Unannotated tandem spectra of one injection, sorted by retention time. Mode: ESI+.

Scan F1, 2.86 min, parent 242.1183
strong (>30%): 150.0850 151.0910 183.9119 201.9223 208.1122 227.9385
medium (5-30%): 84.9595 123.0963 135.0967 162.1068 196.9205 197.0298 200.9196 203.9388 214.9307 219.9334 229.9165 242.1163

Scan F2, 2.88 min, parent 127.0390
strong (>30%): 113.0189
medium (5-30%): 95.0077 99.0032
weak (<5%): 82.0643 97.0065 109.0272 111.0219

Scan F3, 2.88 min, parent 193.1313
strong (>30%): 132.9714 135.0443 160.9662
medium (5-30%): 58.0653 84.9600 103.9400 105.9584 116.9766 146.9681 146.9960 147.9653 148.9643 150.9826 164.9809 165.0083 165.9768 178.9733 193.1309

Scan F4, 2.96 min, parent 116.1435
strong (>30%): 84.9595
medium (5-30%): 102.9701 116.1432

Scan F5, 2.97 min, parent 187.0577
strong (>30%): 116.9660 144.9980 172.9921 187.0568
medium (5-30%): 80.9451 98.9555 130.9817 131.9534 144.9616 146.9768 154.9834 159.9844 173.9929
weak (<5%): 159.0137

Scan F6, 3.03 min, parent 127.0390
strong (>30%): 113.0187
medium (5-30%): 99.0031
weak (<5%): 95.0075 97.0065 111.0225

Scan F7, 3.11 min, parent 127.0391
strong (>30%): 113.0188
medium (5-30%): 95.0079 99.0030
weak (<5%): 111.0223

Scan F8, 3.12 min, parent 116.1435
strong (>30%): 84.9596
medium (5-30%): 102.9700 116.1431

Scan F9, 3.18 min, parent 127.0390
strong (>30%): 113.0189 127.0351
medium (5-30%): 95.0079 99.0032 111.0223

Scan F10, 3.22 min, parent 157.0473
strong (>30%): 88.9526
medium (5-30%): 84.9597 92.9002 92.9493 102.9703 106.9632 112.9661 114.9709 115.9696 120.9803 124.9736 128.9864 129.9863 142.9382 143.0015 144.0004 155.0025 157.0470

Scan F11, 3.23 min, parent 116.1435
strong (>30%): 84.9596
medium (5-30%): 102.9701 116.1432

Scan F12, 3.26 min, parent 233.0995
strong (>30%): 233.1003
medium (5-30%): 84.9597 129.0523 158.9275 172.9509 205.0057 218.9457 219.0238
weak (<5%): 154.9413 173.0136 182.9024 186.9921 187.0276 192.9642 200.9477 201.0069 204.9325 215.0208

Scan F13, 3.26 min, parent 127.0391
strong (>30%): 113.0188 127.0351
medium (5-30%): 95.0077 99.0035
weak (<5%): 109.0274 111.0222

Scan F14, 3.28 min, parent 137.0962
strong (>30%): 90.9477 137.0955
medium (5-30%): 72.9373 74.9529 84.9597 86.9551 104.9636 108.9568 118.9425 122.9742
weak (<5%): 75.9919 88.9321 106.9436 119.0460

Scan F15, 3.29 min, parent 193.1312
strong (>30%): 90.9475 116.9766 132.9737 135.0437 147.9656 150.9765 160.9651 164.9803 178.9760 193.1335
medium (5-30%): 72.9370 84.9595 143.1302 146.9681 146.9956 148.9633 165.0080 165.9759

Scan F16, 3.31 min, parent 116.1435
strong (>30%): 84.9597
medium (5-30%): 102.9703 116.1433

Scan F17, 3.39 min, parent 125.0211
strong (>30%): 88.9527 111.0232
medium (5-30%): 79.0543 93.0127 97.0074 106.9632

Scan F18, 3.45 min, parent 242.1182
strong (>30%): 183.9118 201.9221 227.9377
medium (5-30%): 84.9597 141.1066 151.0919 179.0854 185.9276 196.9202 197.0965 200.9180 203.9368 207.0799 213.9235 214.9317 219.9331 225.0901 229.9161

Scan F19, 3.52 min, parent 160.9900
strong (>30%): 96.9377 132.9567 146.9934 159.0138
medium (5-30%): 84.9595 92.9497 98.9595 114.9486 115.0147 116.9659 118.9615 127.0340 129.0307 130.9822 132.9810 144.9978 146.9732 147.0218

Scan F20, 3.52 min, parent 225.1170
strong (>30%): 179.1116 225.1177
medium (5-30%): 84.9598 134.0898 136.0699 162.0851 194.9617 210.9506
weak (<5%): 161.1021 180.1147

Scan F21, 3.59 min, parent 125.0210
strong (>30%): 111.0231
medium (5-30%): 88.9526 93.0124 97.0070 97.0639 106.9631

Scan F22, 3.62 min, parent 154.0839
strong (>30%): 84.9597 113.0188 141.0132
medium (5-30%): 71.9520 85.9630 86.9538 90.9033 90.9474 99.0033 102.9699 103.9739 104.9630 106.9435 108.9590 122.0571 122.9289 123.0033 140.9407

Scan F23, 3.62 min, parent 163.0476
strong (>30%): 88.9684 104.9634 132.9582
medium (5-30%): 56.9424 72.9371 74.9527 86.9528 90.9476 100.9319 102.9477 118.9426 122.9739 150.9688

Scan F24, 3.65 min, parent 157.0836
strong (>30%): 88.9524 157.0824
medium (5-30%): 84.9599 92.8998 92.9499 106.9629 112.9659 114.9705 128.9865 129.9846 142.9361 143.0006 144.0027
weak (<5%): 102.9692 115.9694 120.9787 124.9259 139.0744

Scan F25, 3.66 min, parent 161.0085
strong (>30%): 96.9375 132.9567 146.9948 159.0133 161.0100
medium (5-30%): 80.9452 84.9595 92.9501 98.9593 103.9392 114.9481 115.0146 116.9652 118.9642 129.0311 130.9816 132.9803 146.9732

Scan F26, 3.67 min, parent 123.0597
strong (>30%): 88.9524 111.0234
medium (5-30%): 59.9302 87.9546 93.0126 96.0435 97.0073 106.9631
weak (<5%): 60.9467

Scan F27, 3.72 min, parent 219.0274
strong (>30%): 205.0116
medium (5-30%): 84.9598 172.9498 175.0014 186.9981 190.9574 190.9964 206.9799 219.0264
weak (<5%): 154.9411 172.9840 189.0176 203.1444

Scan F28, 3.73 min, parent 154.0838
strong (>30%): 84.9596 113.0187 141.0131
medium (5-30%): 71.9519 72.9369 85.9630 86.9540 90.9032 90.9474 99.0030 102.9699 103.9738 104.9631 108.9588 122.9288 123.0028 140.9399 154.0844

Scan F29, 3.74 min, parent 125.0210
strong (>30%): 111.0232
medium (5-30%): 88.9522 93.0123 97.0075
weak (<5%): 96.0676 106.9621

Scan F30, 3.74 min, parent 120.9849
strong (>30%): 72.9373 79.0543 85.9630 88.8946 95.0485 104.0710 105.0338 105.0700 108.8904

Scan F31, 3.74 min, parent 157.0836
strong (>30%): 88.9525
medium (5-30%): 84.9596 92.9000 92.9496 102.9699 106.9632 112.9661 114.9705 115.9701 120.9800 124.9266 124.9737 128.9861 129.9856 142.9371 143.0014 144.0007
weak (<5%): 97.0646

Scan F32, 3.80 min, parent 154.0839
strong (>30%): 84.9596 113.0188 141.0132
medium (5-30%): 71.9516 72.9370 85.9629 86.9539 90.9034 90.9475 95.0084 99.0032 102.9701 104.9635 106.9434 108.9583 122.9285 123.0025 140.9405

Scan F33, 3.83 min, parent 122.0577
strong (>30%): 72.9375 79.0541 85.9631 86.9543 90.9029 90.9484 95.0493 99.0035 104.0712 104.9638 105.0335 106.9435 113.0181
medium (5-30%): 56.0495 100.8606

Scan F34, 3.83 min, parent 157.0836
strong (>30%): 88.9526
medium (5-30%): 74.9308 84.9597 92.9002 92.9496 106.9632 112.9658 114.9708 115.9702 120.9802 124.9271 124.9744 128.9865 129.9864 142.9383 143.0006 144.0016 157.0856

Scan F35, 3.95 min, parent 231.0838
strong (>30%): 183.9127 198.9879 231.0837
medium (5-30%): 84.9596 164.9841 168.9734 184.9703 185.0121 188.9245 199.0251 199.9436 201.9227 203.0233 203.9388 213.9598 216.9235 217.0325 217.9548

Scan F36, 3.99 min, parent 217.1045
strong (>30%): 217.1047
medium (5-30%): 185.0089 189.0026 203.0171
weak (<5%): 84.9596 129.0695 159.0324 170.9908 173.0061 183.9116 186.9684 187.0213 189.0376 198.9857 199.0256 201.9250 202.9652 204.0146

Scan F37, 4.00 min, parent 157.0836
strong (>30%): 88.9525
medium (5-30%): 74.9309 84.9597 92.9004 92.9496 102.9702 106.9634 112.9654 114.9709 115.9699 124.9737 128.9866 129.9856 142.9376 143.0008 144.0010
weak (<5%): 120.9800 124.9272

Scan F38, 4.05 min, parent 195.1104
strong (>30%): 84.9596 105.9346 149.9607
medium (5-30%): 71.9292 72.9370 89.9398 90.9475 102.9700 107.9502 123.9452 125.9610 134.9954 135.0967 144.9929 148.9755 163.0033 163.9763 167.9713

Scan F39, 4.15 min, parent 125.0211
strong (>30%): 111.0232
medium (5-30%): 78.9972 88.9522 93.0129 97.0075

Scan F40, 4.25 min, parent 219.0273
strong (>30%): 133.0172 191.0586 205.0110
medium (5-30%): 56.9650 84.9600 112.9913 115.0069 131.0019 151.0277 172.9491 175.0015 186.9949 187.0297 189.0461 190.9965 206.9815 209.0690
weak (<5%): 203.1438

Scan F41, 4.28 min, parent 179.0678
strong (>30%): 84.9595 90.9478 104.9632 118.9427 136.9530 150.9681 179.0641
medium (5-30%): 72.9372 74.9524 103.9395 119.0184 122.9748 132.9588 147.0212 147.9651 159.0127 164.9486 165.9752

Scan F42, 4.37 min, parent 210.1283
strong (>30%): 150.0849 192.0953 193.1013
medium (5-30%): 148.1056 149.0789 151.0909 191.0891
weak (<5%): 122.0900 163.1167 164.1235

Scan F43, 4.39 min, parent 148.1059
strong (>30%): 148.1054
medium (5-30%): 84.9596 121.0823
weak (<5%): 102.9699 106.9921 111.0233 120.0884

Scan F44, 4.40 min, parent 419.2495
strong (>30%): 192.0954 193.1014 210.1282
medium (5-30%): 149.0786 150.0849 151.0911 191.0892
weak (<5%): 211.1317

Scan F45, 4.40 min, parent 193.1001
strong (>30%): 151.0909 152.0940
medium (5-30%): 123.0957 124.0997 148.1043 150.0853 150.1156
weak (<5%): 84.9596 175.0880

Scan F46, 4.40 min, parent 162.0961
strong (>30%): 88.9683 104.9633 132.9580 136.1057 137.1117
medium (5-30%): 56.9424 72.9372 74.9527 86.9529 90.9475 105.9345 118.9425 123.0961 133.0841 134.0899 145.0841 146.0902 150.9687

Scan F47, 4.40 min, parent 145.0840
strong (>30%): 84.9596 118.0729 145.0836
medium (5-30%): 98.9866 102.9699 116.9971 117.0667 119.0793 130.9816 135.0079
weak (<5%): 120.9803

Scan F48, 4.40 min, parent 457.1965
strong (>30%): 265.0791 266.0855 267.0916 284.0958
medium (5-30%): 56.9650 178.0469 196.0583 221.0885 247.0692 248.0749 283.0902 285.1017 321.0905 411.1692 412.1723 438.1572 439.1620 455.1841

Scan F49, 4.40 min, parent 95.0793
strong (>30%): 95.0787
medium (5-30%): 67.0537
weak (<5%): 68.0492 68.0571

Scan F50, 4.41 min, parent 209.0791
strong (>30%): 149.0787 150.0849 191.0890 192.0952
medium (5-30%): 122.0899 147.0990 148.1054 151.0910 163.1166 193.1013
weak (<5%): 136.1058 190.0827

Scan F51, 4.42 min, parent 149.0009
strong (>30%): 84.9596 121.0835 122.0901
medium (5-30%): 102.9700 108.0663 108.9011

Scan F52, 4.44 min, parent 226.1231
strong (>30%): 179.1111 180.1175 226.1214
medium (5-30%): 84.9595 90.9769 134.0910 135.0962 136.0699 161.1032 162.0830 163.0912 212.9638
weak (<5%): 162.1113

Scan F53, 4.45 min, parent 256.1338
strong (>30%): 150.0849 151.0910 242.9286
medium (5-30%): 84.9594 124.0914 135.0961 162.1065 183.9117 196.9193 200.9183 204.9500 208.1123 214.9312 216.9126 224.9175 234.9229 241.9506 256.1305

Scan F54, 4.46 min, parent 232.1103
strong (>30%): 183.9124 232.1111
medium (5-30%): 84.9600 96.0061 158.9288 174.1283 186.0805 187.0274 199.9447 201.9226 203.9377 205.0032 205.0406 214.0775 215.0861 217.9529 218.9487 219.0255

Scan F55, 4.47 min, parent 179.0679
strong (>30%): 90.9477 104.9629 179.0639
medium (5-30%): 72.9370 74.9525 84.9597 103.9388 118.9423 119.0173 122.9738 132.9588 136.9523 146.9944 147.0182 147.9655 150.9683 159.0127 164.9484

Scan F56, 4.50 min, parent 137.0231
strong (>30%): 74.0963 84.9595 88.9524
medium (5-30%): 102.9702 106.9633 111.0238 114.0893 120.9806

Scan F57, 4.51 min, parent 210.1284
strong (>30%): 150.0849 192.0955 193.1015
medium (5-30%): 148.1061 149.0792 151.0909 164.1236 191.0892
weak (<5%): 163.1170

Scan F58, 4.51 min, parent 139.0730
strong (>30%): 74.0963 84.9595 88.9524
medium (5-30%): 96.0776 102.9702 106.9631 111.0230 114.0888 120.9804 139.0766

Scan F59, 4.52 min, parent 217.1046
strong (>30%): 203.0176 217.1042
medium (5-30%): 185.0080 189.0013
weak (<5%): 84.9595 86.0962 141.0228 154.9943 157.0824 159.0325 170.9898 173.0058 183.9118 187.0181 199.0226 202.9644

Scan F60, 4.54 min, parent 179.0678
strong (>30%): 90.9479 104.9631 179.0643
medium (5-30%): 72.9374 74.9524 84.9596 103.9388 118.9427 119.0185 122.9740 132.9549 132.9984 136.9530 146.9943 147.0168 150.9679 159.0133 164.9481

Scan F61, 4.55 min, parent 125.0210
strong (>30%): 111.0230
medium (5-30%): 78.9969 88.9527 93.0125 97.0070
weak (<5%): 97.0644 106.9628

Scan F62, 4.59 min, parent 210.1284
strong (>30%): 150.0850 192.0955 193.1013
medium (5-30%): 148.1054 149.0788 151.0909 163.1158 164.1236 191.0893

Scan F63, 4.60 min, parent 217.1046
strong (>30%): 203.0181 217.1048
medium (5-30%): 173.0052 185.0077 189.0019
weak (<5%): 56.9652 84.9594 141.0224 144.9975 154.9955 186.9696 198.9853 199.0221 202.9657

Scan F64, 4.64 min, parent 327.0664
strong (>30%): 98.9842 213.0083 327.0660
medium (5-30%): 174.9920
weak (<5%): 214.0107

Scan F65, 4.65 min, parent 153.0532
strong (>30%): 113.0188 141.0131
medium (5-30%): 71.9519 84.9596 85.9631 86.9541 90.9035 90.9474 99.0034 102.9703 104.9632 123.0027 140.9406
weak (<5%): 95.0083 108.9594 111.0232 127.0339

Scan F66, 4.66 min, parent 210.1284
strong (>30%): 150.0849 192.0956 193.1013
medium (5-30%): 145.9660 148.1051 149.0790 151.0400 151.0911 163.9770 191.0891
weak (<5%): 150.9691 164.1232

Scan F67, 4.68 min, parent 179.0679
strong (>30%): 179.0652
medium (5-30%): 72.9366 84.9597 88.9672 90.9480 103.9387 104.9632 118.9422 119.0180 122.9729 132.9581 136.9540 146.9940 147.0213 147.9649 150.9689 159.0129 164.9484

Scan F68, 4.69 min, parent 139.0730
strong (>30%): 74.0964 84.9597 88.9525
medium (5-30%): 102.9701 106.9634 111.0233 114.0890 139.0759
weak (<5%): 96.0781

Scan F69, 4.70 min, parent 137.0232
strong (>30%): 74.0963 84.9597 88.9524
medium (5-30%): 96.0782 102.9702 106.9634 111.0234 114.0892 120.9812 125.0385
weak (<5%): 97.0651

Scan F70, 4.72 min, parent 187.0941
strong (>30%): 116.9660 144.9971 172.9920 187.0934
medium (5-30%): 80.9449 88.0213 98.9554 108.9595 113.0186 130.9818 131.9534 140.9402 141.0134 144.9606 146.9759 154.9852 159.9843 173.9935

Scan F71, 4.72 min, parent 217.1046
strong (>30%): 203.0169 217.1041
medium (5-30%): 173.0056 185.0078 189.0012 202.9642
weak (<5%): 84.9596 154.9946 157.0192 170.9893 173.0785 199.0218 204.0190

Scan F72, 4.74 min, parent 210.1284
strong (>30%): 150.0848 192.0957 193.1011
medium (5-30%): 84.9594 145.9668 148.1056 149.0786 150.9686 151.0386 151.0910 163.1166 163.9769 191.0893
weak (<5%): 132.9575 149.9613 177.9649 177.9931 179.0663

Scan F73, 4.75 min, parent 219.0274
strong (>30%): 205.0109
medium (5-30%): 84.9597 147.0336 172.9504 175.0017 186.9962 187.0300 190.9969 191.0579 209.0696
weak (<5%): 156.9915 165.0435 172.9873 206.9801

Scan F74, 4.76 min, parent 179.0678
strong (>30%): 179.0649
medium (5-30%): 72.9367 74.9523 84.9594 86.9545 90.9474 103.9389 104.9629 118.9428 119.0185 122.9742 132.9587 136.9530 146.9948 147.0195 147.9668 150.9680 159.0124

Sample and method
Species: Mus musculus
MS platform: Q Exactive HF
This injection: material: pancreatic islets
Data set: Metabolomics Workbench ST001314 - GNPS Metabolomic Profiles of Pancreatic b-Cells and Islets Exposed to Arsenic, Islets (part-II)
